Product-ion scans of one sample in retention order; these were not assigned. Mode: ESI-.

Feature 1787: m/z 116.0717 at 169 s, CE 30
Tall [33-100%]:
116.072
Medium [8-33%]:
99.926

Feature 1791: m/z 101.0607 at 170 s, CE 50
Tall [33-100%]:
100.926, 100.934, 100.946, 101.061
Medium [8-33%]:
101.025

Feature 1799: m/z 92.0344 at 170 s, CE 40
Tall [33-100%]:
65.014, 92.035
Medium [8-33%]:
66.010

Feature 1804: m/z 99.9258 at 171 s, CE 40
Tall [33-100%]:
99.926
Medium [8-33%]:
72.993
Short [0-8%]:
65.266, 66.819, 67.250, 95.317

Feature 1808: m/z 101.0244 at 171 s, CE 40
Tall [33-100%]:
100.926, 100.934, 100.946, 101.061

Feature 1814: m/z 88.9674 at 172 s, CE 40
Tall [33-100%]:
71.014, 87.009

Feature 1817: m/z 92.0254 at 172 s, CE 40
Tall [33-100%]:
65.014, 92.026
Medium [8-33%]:
66.010

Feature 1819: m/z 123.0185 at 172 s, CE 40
Tall [33-100%]:
79.957, 94.981, 123.019

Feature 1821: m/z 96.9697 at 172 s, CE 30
Tall [33-100%]:
78.959, 96.970
Medium [8-33%]:
88.180

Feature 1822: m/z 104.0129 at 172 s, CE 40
Tall [33-100%]:
104.013
Short [0-8%]:
85.947

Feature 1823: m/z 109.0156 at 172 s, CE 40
Tall [33-100%]:
109.016
Short [0-8%]:
82.029

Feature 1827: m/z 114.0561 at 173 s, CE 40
Tall [33-100%]:
114.056
Short [0-8%]:
50.965

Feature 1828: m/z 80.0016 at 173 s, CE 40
Tall [33-100%]:
80.002
Short [0-8%]:
73.033

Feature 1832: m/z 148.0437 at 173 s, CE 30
Tall [33-100%]:
61.988, 62.985, 90.028, 148.043
Medium [8-33%]:
62.993

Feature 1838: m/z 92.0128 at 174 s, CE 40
Tall [33-100%]:
65.015
Medium [8-33%]:
66.010
Short [0-8%]:
66.006

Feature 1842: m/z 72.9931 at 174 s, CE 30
Tall [33-100%]:
72.993
Medium [8-33%]:
56.573, 64.700

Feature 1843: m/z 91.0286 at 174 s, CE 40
Tall [33-100%]:
91.029
Medium [8-33%]:
50.004
Short [0-8%]:
75.404

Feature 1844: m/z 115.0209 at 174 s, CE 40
Tall [33-100%]:
115.021
Medium [8-33%]:
97.931

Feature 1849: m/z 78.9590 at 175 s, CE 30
Tall [33-100%]:
78.959
Medium [8-33%]:
57.235

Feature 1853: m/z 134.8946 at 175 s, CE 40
Tall [33-100%]:
134.895
Medium [8-33%]:
66.010
Short [0-8%]:
53.036, 78.919, 92.025, 93.021, 99.926, 108.031, 115.021, 125.004

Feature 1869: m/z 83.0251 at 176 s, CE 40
Tall [33-100%]:
83.025
Short [0-8%]:
65.045, 68.002

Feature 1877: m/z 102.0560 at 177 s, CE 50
Tall [33-100%]:
61.988, 73.030, 102.056

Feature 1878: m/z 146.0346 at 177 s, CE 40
Tall [33-100%]:
61.988, 66.010, 146.036
Medium [8-33%]:
118.016, 119.024
Short [0-8%]:
92.013

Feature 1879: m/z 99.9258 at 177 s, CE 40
Tall [33-100%]:
72.993, 99.926
Short [0-8%]:
57.905, 82.686, 83.537

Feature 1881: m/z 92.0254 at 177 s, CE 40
Tall [33-100%]:
65.015, 92.026
Short [0-8%]:
61.244, 68.689, 76.299

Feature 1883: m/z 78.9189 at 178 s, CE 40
Tall [33-100%]:
78.919
Short [0-8%]:
73.768

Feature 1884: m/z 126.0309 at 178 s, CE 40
Tall [33-100%]:
126.031
Medium [8-33%]:
55.030

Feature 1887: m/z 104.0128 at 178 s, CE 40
Tall [33-100%]:
104.013
Medium [8-33%]:
61.988
Short [0-8%]:
64.028, 74.033

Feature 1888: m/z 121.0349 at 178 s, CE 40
Tall [33-100%]:
61.988, 94.024, 121.038
Medium [8-33%]:
93.021, 107.993, 108.031

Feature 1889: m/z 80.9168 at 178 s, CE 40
Tall [33-100%]:
80.917
Short [0-8%]:
65.373, 78.408

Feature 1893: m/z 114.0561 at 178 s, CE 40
Tall [33-100%]:
114.056
Short [0-8%]:
60.229, 62.761, 67.178, 69.187, 103.355

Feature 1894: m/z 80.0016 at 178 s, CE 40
Tall [33-100%]:
80.002
Short [0-8%]:
79.957

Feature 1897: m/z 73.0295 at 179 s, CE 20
Tall [33-100%]:
54.037, 57.767, 58.395

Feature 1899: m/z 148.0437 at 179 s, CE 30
Tall [33-100%]:
61.989, 62.986
Medium [8-33%]:
66.010, 148.042

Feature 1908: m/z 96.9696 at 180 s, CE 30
Tall [33-100%]:
78.959
Medium [8-33%]:
96.970

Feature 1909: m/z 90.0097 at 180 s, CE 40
Tall [33-100%]:
90.010
Short [0-8%]:
75.709

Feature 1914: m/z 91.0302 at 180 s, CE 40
Tall [33-100%]:
91.030
Medium [8-33%]:
50.004
Short [0-8%]:
51.453, 54.510, 55.687, 64.007, 67.478

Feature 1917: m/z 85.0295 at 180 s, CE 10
Tall [33-100%]:
57.994, 85.030

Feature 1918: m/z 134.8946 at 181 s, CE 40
Tall [33-100%]:
134.895
Medium [8-33%]:
66.010, 108.032
Short [0-8%]:
65.015, 92.026, 93.021, 99.926, 106.946, 108.040

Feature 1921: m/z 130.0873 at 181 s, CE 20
Tall [33-100%]:
130.087
Short [0-8%]:
86.025

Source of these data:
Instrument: Thermo Orbitrap Exploris 120
Run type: pooled QC
Sample: chromatography: HILIC; Atlantis Premier BEH Z-HILIC Column (2.1 × 100 mm, 1.7 μm); material: Tumor cells
Study: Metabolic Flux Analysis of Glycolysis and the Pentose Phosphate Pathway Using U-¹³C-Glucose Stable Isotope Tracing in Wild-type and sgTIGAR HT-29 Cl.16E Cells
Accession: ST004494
